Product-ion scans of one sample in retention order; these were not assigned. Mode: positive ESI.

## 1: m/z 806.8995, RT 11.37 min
* 244.020|119
* 265.998|1460
* 266.988|201
* 284.009|590
* 285.002|236
* 384.012|8979
* 385.006|2194
* 386.020|273
* 401.979|519
* 545.195|3418
* 546.193|1290
* 547.116|258
* 563.176|250
* 645.290|10000
* 646.245|2644
* 647.274|645
* 786.477|108

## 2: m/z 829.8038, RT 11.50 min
* 244.020|2242
* 262.027|2412
* 263.055|396
* 395.055|246
* 406.014|257
* 439.225|242
* 494.963|508
* 500.197|361
* 523.105|537
* 524.081|333
* 540.631|598
* 541.059|1005
* 542.269|308
* 745.141|474
* 747.560|381
* 748.555|255
* 756.374|665
* 764.679|270
* 767.182|347
* 767.421|265
* 768.220|324
* 783.484|280
* 784.382|10000
* 785.413|4482
* 788.149|268
* 791.271|340
* 797.430|254
* 806.442|447
* 808.183|329
* 808.833|239
* 809.487|754
* 810.385|443
* 811.317|602
* 812.457|313
* 819.358|249
* 827.730|287

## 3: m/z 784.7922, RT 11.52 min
* 244.022|4761
* 262.019|10000
* 441.069|1346
* 468.975|1119
* 503.290|1674
* 522.976|1306
* 523.211|1642
* 541.070|1300
* 568.791|1157
* 599.350|2454
* 697.475|1130
* 703.494|5903
* 704.530|2040
* 721.402|1562
* 722.312|2661
* 722.527|1279
* 723.502|1316
* 724.439|1318
* 735.389|1175
* 736.266|1382
* 737.476|1436
* 746.373|1099
* 751.531|1328
* 756.295|1868
* 763.168|1345
* 763.482|3206
* 764.252|3108
* 764.676|1527
* 765.452|2228
* 766.260|1141
* 766.731|1177
* 767.387|1598
* 772.929|1333
* 779.493|4058
* 780.590|1785
* 781.601|1709

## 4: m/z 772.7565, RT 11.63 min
* 232.002|351
* 265.963|1238
* 267.067|266
* 284.025|518
* 350.017|3364
* 351.034|464
* 384.018|10000
* 384.977|1814
* 386.030|265
* 402.008|555
* 415.064|298
* 478.732|232
* 479.147|2469
* 479.870|248
* 480.173|1545
* 481.123|311
* 497.110|795
* 498.215|576
* 511.167|3372
* 512.153|795
* 545.237|1172
* 546.169|698
* 611.277|8086
* 612.321|2178
* 613.259|298
* 645.282|5132
* 646.255|1240
* 647.278|500
* 689.371|294
* 750.249|335
* 750.662|372
* 751.163|494
* 751.598|787
* 752.271|1063
* 753.309|648
* 754.281|245

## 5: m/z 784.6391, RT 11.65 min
* 244.040|2700
* 261.979|5898
* 376.202|1273
* 417.056|1993
* 431.103|1255
* 435.202|2781
* 493.319|1968
* 501.251|1262
* 502.101|1296
* 503.108|1724
* 504.980|1342
* 511.246|2301
* 528.712|1350
* 539.272|1465
* 685.449|2030
* 701.252|2964
* 703.330|2559
* 703.501|3625
* 705.473|2983
* 722.163|1649
* 723.422|1229
* 724.450|2135
* 748.336|1632
* 749.387|1565
* 751.202|1520
* 753.259|1310
* 763.272|1797
* 763.556|2568
* 764.185|3191
* 764.399|2908
* 765.430|7217
* 766.475|3491
* 767.404|2096
* 779.519|4409
* 781.435|10000
* 782.393|3127

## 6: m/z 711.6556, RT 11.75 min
* 248.998|285
* 251.076|603
* 263.003|367
* 265.000|318
* 275.088|256
* 277.043|220
* 279.115|320
* 333.132|242
* 349.079|228
* 375.086|300
* 377.137|280
* 379.142|303
* 387.123|294
* 393.095|559
* 395.089|239
* 399.125|505
* 405.109|1986
* 409.169|360
* 417.126|1852
* 418.280|270
* 423.112|1796
* 435.146|10000
* 436.186|1024
* 453.141|6382
* 453.798|224
* 454.124|380
* 675.305|258
* 675.634|274
* 680.662|247
* 681.287|671
* 692.075|277
* 692.514|423
* 692.932|626
* 693.151|325
* 693.485|1255
* 694.451|304

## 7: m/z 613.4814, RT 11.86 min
* 282.053|1399
* 284.975|1729
* 292.931|1469
* 328.942|1736
* 331.019|1437
* 339.067|2598
* 361.044|1429
* 391.247|1805
* 415.071|3413
* 419.054|1490
* 447.824|1316
* 462.335|1488
* 464.221|2295
* 479.193|2235
* 482.982|2384
* 500.168|3821
* 530.760|1733
* 531.136|4763
* 532.090|10000
* 535.071|1698
* 551.407|1625
* 552.347|1483
* 553.301|2468
* 559.178|2040
* 562.213|1615
* 567.155|2362
* 569.462|2070
* 577.276|1738
* 579.283|1705
* 588.742|1692
* 593.268|2947
* 594.441|2179
* 595.059|2585
* 595.415|2729
* 596.717|1857
* 597.336|1808

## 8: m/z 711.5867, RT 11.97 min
* 281.098|921
* 315.064|1005
* 385.007|1180
* 391.115|1279
* 403.107|1968
* 405.006|1005
* 409.114|1631
* 417.122|1376
* 421.127|10000
* 435.126|3967
* 436.122|1475
* 437.137|1179
* 438.251|867
* 439.096|9658
* 449.044|1266
* 453.165|2930
* 459.108|1179
* 472.117|1108
* 629.300|1605
* 636.451|983
* 637.425|945
* 649.311|1954
* 651.260|2134
* 652.296|1558
* 655.375|1038
* 657.525|1520
* 675.457|1681
* 691.238|1637
* 691.504|1115
* 692.187|903
* 692.445|1023
* 693.203|2250
* 693.509|2800
* 694.232|1312
* 694.451|965
* 702.370|946

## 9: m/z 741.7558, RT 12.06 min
* 236.948|291
* 248.988|607
* 261.083|403
* 277.088|340
* 355.945|300
* 377.157|327
* 393.153|490
* 403.161|819
* 405.215|336
* 415.099|446
* 421.140|1581
* 422.176|367
* 423.183|685
* 433.112|3318
* 435.146|728
* 451.091|10000
* 452.127|938
* 453.136|797
* 528.251|300
* 573.757|379
* 621.296|386
* 659.164|507
* 661.436|363
* 675.160|341
* 693.329|604
* 703.394|445
* 704.614|329
* 705.391|608
* 709.026|383
* 711.525|380
* 721.110|426
* 721.437|1462
* 722.495|1764
* 723.203|1021
* 723.561|1812
* 724.381|421

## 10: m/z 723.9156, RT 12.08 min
* 237.037|1006
* 255.130|1499
* 265.084|942
* 267.037|966
* 275.042|1525
* 277.054|1153
* 295.095|2966
* 313.138|3147
* 315.056|1022
* 317.117|1032
* 321.009|1689
* 335.099|1139
* 357.065|1328
* 375.100|1328
* 387.239|986
* 393.164|921
* 397.212|1426
* 403.132|1442
* 405.234|2212
* 415.148|6748
* 421.130|1117
* 433.088|10000
* 434.152|3162
* 435.178|2668
* 451.151|7705
* 452.141|1565
* 453.153|1204
* 607.445|2085
* 648.431|994
* 669.546|1575
* 687.537|8267
* 688.453|3152
* 703.416|1765
* 705.555|8257
* 706.472|5420
* 721.439|990

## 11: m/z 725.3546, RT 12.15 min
* 209.099|217
* 223.020|253
* 249.105|307
* 261.053|213
* 277.047|451
* 293.086|381
* 295.029|235
* 341.145|342
* 365.091|395
* 377.140|695
* 379.096|227
* 387.214|365
* 389.193|235
* 393.201|274
* 395.078|360
* 399.244|450
* 405.109|1158
* 409.191|300
* 417.118|1691
* 423.137|1416
* 433.141|238
* 434.747|266
* 435.130|10000
* 435.854|216
* 453.142|6597
* 454.213|212
* 671.537|325
* 689.274|341
* 689.563|948
* 694.972|260
* 695.400|682
* 705.457|332
* 706.667|354
* 707.053|325
* 707.480|1725
* 708.594|328

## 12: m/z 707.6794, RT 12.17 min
* 235.085|375
* 249.063|789
* 251.103|681
* 255.190|339
* 263.105|423
* 264.999|410
* 267.140|388
* 269.085|1031
* 277.112|984
* 281.087|592
* 295.065|623
* 305.105|453
* 349.113|360
* 359.153|551
* 361.113|353
* 363.053|408
* 377.075|1332
* 379.072|417
* 389.224|417
* 399.162|2266
* 405.132|1946
* 417.142|6821
* 418.159|893
* 419.154|556
* 423.104|381
* 433.115|559
* 434.481|348
* 435.127|10000
* 436.072|1566
* 453.193|1669
* 631.462|699
* 671.552|1032
* 688.722|551
* 689.416|7466
* 690.455|1677
* 705.480|448

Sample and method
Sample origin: Fungi
Instrument: amaZon X
Preparation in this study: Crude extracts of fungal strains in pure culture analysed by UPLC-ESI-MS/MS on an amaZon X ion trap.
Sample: method: UPLC-ESI-MS/MS, amaZon X; setting: root endosphere isolate; material: crude extract of pure fungal culture
Dataset: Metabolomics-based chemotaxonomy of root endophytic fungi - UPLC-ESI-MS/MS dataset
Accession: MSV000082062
